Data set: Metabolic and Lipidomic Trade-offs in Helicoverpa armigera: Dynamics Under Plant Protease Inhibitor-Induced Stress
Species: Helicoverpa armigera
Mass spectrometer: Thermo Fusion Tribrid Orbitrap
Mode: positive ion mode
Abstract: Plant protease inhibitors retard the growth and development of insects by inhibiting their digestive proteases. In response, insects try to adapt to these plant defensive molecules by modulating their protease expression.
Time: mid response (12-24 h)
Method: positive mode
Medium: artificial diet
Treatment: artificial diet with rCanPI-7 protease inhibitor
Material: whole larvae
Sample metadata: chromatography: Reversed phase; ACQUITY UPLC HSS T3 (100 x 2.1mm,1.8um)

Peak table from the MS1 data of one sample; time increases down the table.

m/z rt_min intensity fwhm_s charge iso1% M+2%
825.646 13.24 3.6e5 17 - - -
795.636 13.24 3.6e5 13 - - -
738.661 13.24 3.3e5 12 1 59 -
687.554 13.24 2.4e5 15 1 51 -
927.706 13.24 2.0e5 23 1 64 -
921.795 13.24 1.8e5 32 - - -
650.645 13.24 1.4e5 13 - - -
570.458 13.24 1.4e5 107 - - -
773.357 13.24 1.1e5 13 - - -
866.665 13.24 1.0e5 21 - - -
857.743 13.24 8.1e4 11 - - -
489.816 13.24 8.1e4 17 - - -
685.436 13.24 8.0e4 10 - - -
842.690 13.24 7.1e4 10 - - -
518.457 13.24 7.1e4 15 - - -
512.416 13.24 6.9e4 19 - - -
882.777 13.27 5.3e5 13 1 64 -
648.430 13.27 4.1e5 11 - - -
846.719 13.27 3.4e5 15 1 50 -
703.563 13.27 1.8e5 10 - - -
614.484 13.27 1.4e5 67 - - -
956.740 13.27 1.0e5 8 - - -
757.558 13.27 9.3e4 13 - - -
880.763 13.30 6.6e5 19 1 86 -
885.716 13.30 4.3e5 17 1 66 -
668.655 13.30 2.6e5 28 - - -
807.636 13.30 1.7e5 15 1 52 -
680.619 13.30 1.6e5 13 - - -
646.613 13.30 1.6e5 19 - - -
820.703 13.30 1.2e5 12 - - -
654.640 13.30 1.1e5 17 - - -
365.105 13.30 1.1e5 60 - - -
566.889 13.30 9.1e4 51 - - -
819.627 13.33 4.9e5 9 1 55 -
708.614 13.33 3.7e5 17 1 65 -
999.811 13.33 3.4e5 10 1 66 -
961.824 13.33 3.4e5 28 1 35 -
982.784 13.33 2.6e5 11 1 87 -
1025.826 13.33 2.2e5 19 1 68 -
942.795 13.33 1.9e5 13 - - -
667.642 13.33 1.6e5 25 - - -
676.660 13.33 1.5e5 17 - - -
297.242 13.33 1.3e5 65 - - -
796.639 13.33 1.3e5 21 1 67 -
648.629 13.33 8.6e4 26 - - -
710.666 13.33 7.8e4 15 - - -
872.735 13.37 1.4e6 13 1 53 -
834.719 13.37 1.1e6 17 1 61 -
879.746 13.37 7.0e5 15 - - -
338.342 13.37 6.1e5 142 - - -
853.729 13.37 4.7e5 11 1 56 -
833.242 13.37 4.1e5 9 1 68 46
898.750 13.37 3.7e5 15 1 49 -
808.704 13.37 3.6e5 13 1 51 -
877.690 13.37 3.3e5 11 1 54 -
783.535 13.37 3.1e5 11 1 41 -
839.674 13.37 3.0e5 13 1 44 -
958.809 13.37 2.1e5 45 - - -
965.779 13.37 1.8e5 17 1 58 -
1032.673 13.37 1.6e5 17 1 63 -
1008.799 13.37 1.5e5 15 - - -
843.708 13.37 1.3e5 13 - - -
698.666 13.37 1.2e5 7 - - -
684.602 13.37 1.0e5 15 - - -
714.607 13.37 9.0e4 7 - - -
1037.629 13.37 7.3e4 13 - - -
805.680 13.40 9.1e5 17 1 55 20
832.241 13.40 4.6e5 11 - - -
670.598 13.40 2.5e5 17 1 53 -
625.577 13.40 2.4e5 11 - - -
663.532 13.40 2.0e5 9 - - -
636.630 13.40 1.7e5 13 - - -
772.275 13.40 1.3e5 7 - - -
503.320 13.40 1.1e5 63 - - -
856.705 13.40 9.3e4 26 - - -
315.253 13.40 9.0e4 19 - - -
668.619 13.43 1.2e6 11 1 48 11
715.547 13.43 6.6e5 13 1 51 -
728.655 13.43 3.4e5 11 1 47 -
768.651 13.43 3.2e5 11 1 63 -
802.670 13.43 2.9e5 11 - - -
960.825 13.43 2.7e5 49 - - -
881.664 13.43 2.2e5 9 1 44 -
1058.689 13.43 2.0e5 11 1 53 -
705.580 13.43 1.8e5 15 1 54 -
696.614 13.43 1.7e5 13 1 43 -
818.684 13.43 1.5e5 20 - - -
705.518 13.43 1.5e5 13 - - -
1063.644 13.43 9.9e4 11 - - -
869.724 13.46 1.3e6 13 1 43 18
673.575 13.46 3.6e5 11 1 55 -
384.347 13.46 2.1e5 102 - - -
391.284 13.46 1.4e5 107 - - -
702.639 13.46 1.4e5 13 - - -
922.807 13.46 1.1e5 28 - - -
716.523 13.46 1.0e5 28 - - -
722.630 13.46 7.2e4 13 - - -
634.877 13.46 6.2e4 20 - - -
775.670 13.49 1.0e6 17 1 47 -
828.648 13.49 8.6e5 34 1 54 19
940.800 13.49 6.9e5 15 - - -
907.680 13.49 2.7e5 15 1 37 -
926.781 13.49 2.7e5 15 1 73 -
920.791 13.49 2.6e5 32 - - -
467.301 13.49 2.5e5 15 - - -
228.190 13.49 2.4e5 11 - - -
829.680 13.49 2.4e5 15 1 38 -
1050.845 13.49 2.1e5 13 1 78 -
911.809 13.49 2.1e5 24 - - -
985.709 13.49 2.1e5 11 1 70 -
954.789 13.49 2.0e5 15 1 74 -
638.645 13.49 1.9e5 9 - - -
883.722 13.49 1.9e5 9 - - -
953.794 13.49 1.8e5 11 - - -
228.194 13.49 1.4e5 9 - - -
228.440 13.49 1.3e5 11 - - -
938.831 13.49 1.3e5 37 - - -
772.682 13.49 1.3e5 9 - - -
420.885 13.49 1.2e5 28 - - -
938.782 13.49 1.2e5 13 - - -
438.379 13.49 1.1e5 105 - - -
429.373 13.49 9.9e4 32 - - -
764.656 13.52 9.5e5 11 1 49 13
689.570 13.52 4.4e5 15 1 45 13
849.738 13.52 3.1e5 26 - - -
822.719 13.52 2.2e5 13 1 49 -
858.755 13.52 2.2e5 19 1 34 -
912.697 13.52 2.1e5 11 - - -
293.211 13.52 1.6e5 74 - - -
284.331 13.52 1.1e5 100 - - -
228.444 13.52 8.0e4 9 - - -
680.656 13.52 7.9e4 15 - - -
624.593 13.52 6.7e4 15 - - -
912.723 13.55 3.7e5 9 - - -
812.677 13.55 2.0e5 9 1 52 -
740.677 13.55 1.3e5 9 - - -
832.740 13.55 1.0e5 22 - - -
277.216 13.55 9.8e4 94 - - -
650.645 13.58 2.2e5 11 1 55 -
968.797 13.58 1.1e5 9 - - -
635.598 13.58 8.7e4 9 - - -
743.634 13.58 7.6e4 7 - - -
898.787 13.58 6.6e4 13 - - -
281.248 13.58 6.0e4 13 - - -
900.766 13.61 1.2e6 17 1 66 -
879.706 13.61 9.9e5 13 1 57 -
710.630 13.61 7.9e5 17 1 49 -
774.638 13.61 5.9e5 22 - - -
736.646 13.61 4.9e5 15 1 48 -
937.827 13.61 3.8e5 20 - - -
855.745 13.61 3.6e5 17 1 53 -
905.723 13.61 2.8e5 11 1 86 -
610.577 13.61 2.7e5 13 1 52 -
636.592 13.61 2.3e5 11 - - -
721.578 13.61 2.2e5 11 1 42 -
810.719 13.61 1.9e5 13 1 48 -
652.625 13.61 1.4e5 11 1 51 -
784.682 13.61 1.3e5 17 - - -
715.585 13.61 1.2e5 11 - - -
872.771 13.61 1.2e5 11 - - -
848.735 13.64 5.4e5 22 - - -
1010.816 13.64 1.8e5 21 1 50 -
430.914 13.64 1.4e5 56 - - -
853.690 13.64 1.3e5 19 - - -
838.693 13.64 1.3e5 15 - - -
895.681 13.64 8.5e4 9 - - -
944.757 13.64 8.1e4 7 - - -
682.635 13.64 7.5e4 9 - - -
838.631 13.67 4.1e5 22 1 56 -
700.624 13.67 2.3e5 15 - - -
882.764 13.67 1.5e5 15 - - -
811.702 13.67 1.4e5 15 - - -
967.792 13.67 1.1e5 11 - - -
833.707 13.67 1.0e5 11 - - -
362.926 13.67 8.2e4 59 - - -
652.661 13.71 4.4e5 13 1 47 -
842.693 13.71 2.8e5 11 - - -
775.641 13.71 2.6e5 22 1 26 -
962.840 13.71 2.3e5 37 - - -
845.724 13.71 2.1e5 13 - - -
883.681 13.71 1.9e5 9 1 46 -
809.652 13.71 1.9e5 22 1 51 -
708.651 13.71 1.8e5 11 - - -
724.646 13.71 1.4e5 21 - - -
907.622 13.71 1.3e5 13 - - -
846.293 13.71 1.2e5 9 - - -
748.622 13.71 9.1e4 17 - - -
785.686 13.71 8.4e4 9 - - -
782.645 13.74 1.3e6 10 1 49 -
871.739 13.74 1.0e6 13 1 76 -
791.637 13.74 6.9e5 22 - - -
915.838 13.74 4.1e5 19 - - -
906.260 13.74 3.6e5 9 1 74 -
956.805 13.74 2.2e5 19 1 51 -
955.811 13.74 2.0e5 15 - - -
914.866 13.74 1.4e5 13 - - -
487.378 13.74 1.4e5 105 - - -
698.630 13.74 1.3e5 15 - - -
814.693 13.77 5.3e5 13 1 62 -
1052.861 13.77 3.7e5 13 1 76 -
987.725 13.77 3.6e5 15 1 66 -
228.694 13.77 3.2e5 15 - - -
961.708 13.77 2.7e5 15 1 48 -
899.761 13.77 2.5e5 15 - - -
228.697 13.77 2.2e5 15 - - -
1026.845 13.77 2.1e5 15 - - -
810.698 13.77 2.1e5 17 - - -
222.190 13.77 2.0e5 13 - - -
859.722 13.77 2.0e5 15 - - -
447.117 13.77 2.0e5 120 - - -
228.944 13.77 1.9e5 15 - - -
615.499 13.77 1.9e5 15 - - -
482.405 13.77 1.9e5 40 - - -
489.315 13.77 1.9e5 63 - - -
770.666 13.77 1.6e5 10 - - -
889.702 13.77 1.6e5 13 - - -
555.354 13.77 1.6e5 17 - - -
222.193 13.77 1.4e5 11 - - -
682.487 13.77 1.3e5 13 - - -
222.441 13.77 1.2e5 11 - - -
599.504 13.77 8.4e4 24 - - -
445.790 13.77 7.6e4 17 - - -
381.170 13.77 6.9e4 19 - - -
935.711 13.80 1.4e6 17 1 54 -
909.696 13.80 8.3e5 13 1 70 -
750.661 13.80 3.2e5 13 1 66 -
914.712 13.80 3.0e5 15 1 64 -
1027.845 13.80 2.6e5 21 - - -
914.682 13.80 2.2e5 8 - - -
914.697 13.80 2.1e5 13 - - -
978.699 13.80 1.7e5 11 - - -
963.843 13.80 1.6e5 26 - - -
228.948 13.80 1.4e5 13 - - -
919.682 13.80 1.3e5 15 - - -
824.734 13.80 1.2e5 24 - - -
977.695 13.80 1.2e5 13 - - -
895.806 13.80 1.2e5 11 - - -
222.444 13.80 9.7e4 11 - - -
725.649 13.80 9.5e4 13 - - -
923.042 13.80 9.2e4 13 - - -
269.211 13.80 8.4e4 37 - - -
496.421 13.80 8.1e4 41 - - -
1188.755 13.80 7.8e4 24 - - -
914.836 13.83 6.6e5 11 - - -
670.635 13.83 1.8e5 11 - - -
860.771 13.83 6.7e4 13 - - -
840.708 13.86 9.4e5 15 1 57 15
802.692 13.86 6.9e5 17 1 68 -
866.725 13.86 6.3e5 13 1 79 26
696.651 13.86 5.3e5 9 - - -
868.680 13.86 5.3e5 20 1 50 -
840.688 13.86 5.1e5 11 - - -
841.690 13.86 4.8e5 21 - - -
766.671 13.86 3.9e5 7 1 47 -
197.081 13.86 3.2e5 7 - - -
792.639 13.86 2.5e5 19 - - -
777.680 13.86 2.5e5 13 - - -
834.588 13.86 2.2e5 5 - - -
833.585 13.86 1.9e5 11 - - -
897.696 13.86 1.9e5 11 1 63 -
526.432 13.86 1.8e5 37 - - -
638.609 13.86 1.8e5 19 1 28 -
813.614 13.86 1.7e5 13 - - -
777.619 13.86 1.2e5 11 - - -
956.830 13.86 1.2e5 29 - - -
498.902 13.86 1.1e5 24 - - -
645.488 13.86 1.0e5 9 - - -
925.774 13.86 1.0e5 15 - - -
203.413 13.86 9.7e4 5 - - -
945.756 13.86 9.5e4 21 - - -
727.643 13.86 9.4e4 15 - - -
203.163 13.86 8.5e4 13 - - -
203.165 13.86 8.5e4 9 - - -
369.351 13.86 6.4e4 9 - - -
850.750 13.89 9.7e5 13 1 56 -
881.722 13.89 7.4e5 13 - - -
882.733 13.89 6.8e5 11 1 66 -
855.706 13.89 1.3e5 11 1 74 -
727.623 13.89 1.2e5 9 - - -
666.677 13.89 7.2e4 11 - - -
367.336 13.89 6.9e4 9 - - -
722.667 13.93 6.5e5 11 1 37 -
907.737 13.93 4.8e5 11 1 79 -
822.635 13.93 1.1e5 29 - - -
738.661 13.96 1.2e6 15 1 48 -
789.686 13.96 9.0e5 23 - - -
928.797 13.96 4.6e5 26 1 85 -
981.281 13.96 1.6e5 16 - - -
445.288 13.96 1.3e5 19 - - -
874.787 13.96 1.2e5 18 - - -
353.232 13.96 1.2e5 69 - - -
831.696 13.96 1.1e5 15 - - -
279.159 13.96 9.3e4 35 - - -
740.714 13.96 7.7e4 9 - - -
821.663 13.99 1.2e6 11 1 46 -
828.708 13.99 7.0e5 15 1 56 13
819.717 13.99 4.5e5 13 - - -
812.714 13.99 2.3e5 11 1 60 -
777.605 13.99 2.3e5 11 1 49 -
864.646 13.99 2.0e5 16 - - -
795.648 13.99 2.0e5 16 - - -
769.633 13.99 2.0e5 11 1 49 -
979.713 13.99 7.1e4 14 - - -
963.722 14.02 2.7e5 16 1 73 -
890.849 14.02 2.3e5 11 - - -
772.649 14.05 1.4e6 13 1 58 -
860.735 14.05 1.3e6 14 1 55 -
854.724 14.05 1.2e6 16 1 54 14
911.711 14.05 8.5e5 18 1 67 21
937.727 14.05 8.1e5 18 1 78 -
918.754 14.05 3.2e5 9 - - -
980.279 14.05 2.9e5 11 - - -
222.694 14.05 2.8e5 14 - - -
609.619 14.05 2.8e5 9 1 35 -
989.739 14.05 2.7e5 16 1 56 -
714.653 14.05 2.7e5 22 - - -
1028.863 14.05 2.2e5 18 1 51 -
957.824 14.05 2.1e5 16 1 85 -
891.716 14.05 2.0e5 7 - - -
982.277 14.05 1.8e5 13 - - -
202.078 14.05 1.8e5 7 - - -
229.201 14.05 1.8e5 16 - - -
885.696 14.05 1.7e5 20 1 79 -
222.697 14.05 1.7e5 13 - - -
222.948 14.05 1.3e5 11 - - -
988.854 14.05 1.3e5 14 - - -
465.144 14.05 1.2e5 25 - - -
925.764 14.05 1.1e5 7 - - -
533.842 14.05 1.0e5 14 - - -
920.811 14.08 9.7e5 11 - - -
916.851 14.08 6.4e5 13 - - -
873.755 14.08 5.0e5 13 - - -
852.768 14.08 4.6e5 14 1 56 -
229.197 14.08 2.7e5 16 2 23 -
1054.878 14.08 2.4e5 16 1 67 41
617.515 14.08 2.1e5 14 - - -
726.661 14.08 2.1e5 14 - - -
229.448 14.08 1.6e5 16 - - -
222.945 14.08 1.5e5 14 - - -
865.651 14.08 1.2e5 22 - - -
229.452 14.08 1.1e5 14 - - -
859.681 14.08 8.9e4 16 - - -
796.653 14.08 7.4e4 11 - - -
377.326 14.08 6.2e4 11 - - -
916.742 14.11 6.1e5 16 - - -
845.732 14.11 5.2e5 12 - - -
899.771 14.11 4.8e5 7 - - -
948.770 14.11 2.9e5 11 - - -
967.699 14.11 2.6e5 9 - - -
411.362 14.11 1.4e5 9 - - -
872.753 14.11 1.3e5 7 - - -
869.690 14.11 1.0e5 11 - - -
980.713 14.11 9.8e4 11 - - -
281.248 14.11 8.9e4 20 - - -
223.690 14.11 8.3e4 9 - - -
724.718 14.11 8.3e4 9 - - -
752.677 14.14 6.3e5 14 1 52 -
910.751 14.14 4.7e5 16 1 49 -
969.824 14.14 2.0e5 12 - - -
223.687 14.14 9.5e4 9 - - -
784.652 14.14 8.4e4 12 - - -
369.351 14.14 7.4e4 9 - - -
537.536 14.14 6.6e4 12 - - -
672.597 14.16 1.1e6 9 1 45 -
847.680 14.16 7.4e5 16 1 59 -
947.768 14.16 2.4e5 18 - - -
915.686 14.16 2.2e5 9 1 57 -
680.692 14.16 1.4e5 14 - - -
556.442 14.16 6.9e4 22 - - -
489.816 14.16 6.7e4 14 - - -
835.680 14.19 8.0e5 11 1 49 14
909.751 14.19 4.4e5 11 - - -
809.665 14.19 2.7e5 11 1 64 -
616.567 14.19 2.3e5 9 - - -
930.813 14.22 1.0e6 20 1 73 -
887.711 14.22 5.9e5 7 - - -
666.640 14.22 4.5e5 9 1 53 -
872.738 14.22 4.1e5 5 - - -
913.726 14.22 3.1e5 7 - - -
939.740 14.22 2.6e5 11 - - -
684.651 14.28 5.2e5 14 - - -
211.184 14.28 5.0e5 12 - - -
920.770 14.28 4.9e5 12 - - -
844.787 14.31 1.1e6 14 - - -
888.862 14.34 1.2e6 5 - - -
463.147 14.34 6.4e5 17 - - -
926.810 14.34 6.2e5 10 - - -
217.688 14.34 3.8e5 14 - - -
224.195 14.37 1.3e6 14 - - -
224.442 14.37 1.3e6 12 - - -
958.787 14.37 1.2e6 12 1 63 -
202.078 14.37 1.0e6 14 - - -
224.445 14.37 9.1e5 14 - - -
203.086 14.37 7.8e5 14 - - -
917.701 14.37 6.2e5 14 - - -
913.769 14.37 5.5e5 12 - - -
937.800 14.37 5.2e5 10 - - -
686.613 14.37 4.5e5 14 - - -
896.854 14.40 1.2e6 10 - - -
880.797 14.40 6.5e5 12 - - -
